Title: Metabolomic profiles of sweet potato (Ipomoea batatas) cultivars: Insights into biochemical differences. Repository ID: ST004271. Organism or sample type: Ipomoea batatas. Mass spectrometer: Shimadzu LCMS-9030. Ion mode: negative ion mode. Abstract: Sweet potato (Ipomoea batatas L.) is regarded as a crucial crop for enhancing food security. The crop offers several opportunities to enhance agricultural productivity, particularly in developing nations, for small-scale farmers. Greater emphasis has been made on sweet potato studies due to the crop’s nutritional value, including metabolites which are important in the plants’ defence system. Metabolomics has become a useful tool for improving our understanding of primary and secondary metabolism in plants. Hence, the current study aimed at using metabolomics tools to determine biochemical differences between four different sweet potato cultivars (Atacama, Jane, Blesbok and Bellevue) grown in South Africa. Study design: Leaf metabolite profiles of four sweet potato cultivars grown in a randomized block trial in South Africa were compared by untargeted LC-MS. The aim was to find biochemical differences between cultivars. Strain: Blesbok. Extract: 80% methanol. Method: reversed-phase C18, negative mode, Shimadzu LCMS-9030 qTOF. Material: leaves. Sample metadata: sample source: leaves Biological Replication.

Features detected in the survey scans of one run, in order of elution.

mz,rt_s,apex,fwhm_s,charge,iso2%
447.9096,496,9.8e2,5,-,-
422.3522,496,2.3e3,3,-,-
479.1959,496,1.2e3,13,-,-
421.7893,496,9.2e2,3,-,-
421.3342,496,1.2e3,6,-,-
423.3518,497,1.2e3,2,-,-
447.4540,497,1.1e3,5,-,-
422.3641,497,1.6e3,2,-,-
447.6149,497,1.1e3,3,-,-
423.3766,498,3.5e3,18,1,-
447.5269,498,9.6e2,2,-,-
447.3783,498,3.6e3,5,1,-
867.4793,498,1.2e3,7,1,-
893.4953,499,1.5e3,6,-,-
423.4666,499,1.3e3,3,-,-
448.3775,499,1.3e3,2,-,-
637.2682,499,1.3e3,5,-,-
424.3985,499,1.7e3,5,-,-
424.3528,499,1.5e3,2,-,-
845.4966,499,9.8e2,6,-,-
423.8005,499,1.4e3,1,-,-
421.4500,499,9.1e2,2,-,-
422.3842,500,1.0e3,1,-,-
423.9115,500,1.1e3,4,-,-
255.2333,500,2.4e3,9,-,-
423.9418,500,1.4e3,1,-,-
423.5359,500,9.6e2,3,-,-
424.3777,501,3.4e3,2,-,-
847.5132,501,1.2e3,6,1,-
563.1710,501,1.0e3,8,-,-
424.1968,501,9.5e2,4,3,-
521.2299,501,1.6e3,10,-,-
559.2282,501,2.4e3,13,1,-
481.2114,502,1.5e3,10,-,-
429.3018,502,1.3e3,7,-,-
424.4105,502,1.0e3,4,-,-
423.7707,502,1.1e3,4,-,-
627.2155,502,9.2e2,17,-,-
423.8912,502,1.4e3,1,-,-
577.1866,502,1.2e3,10,-,-
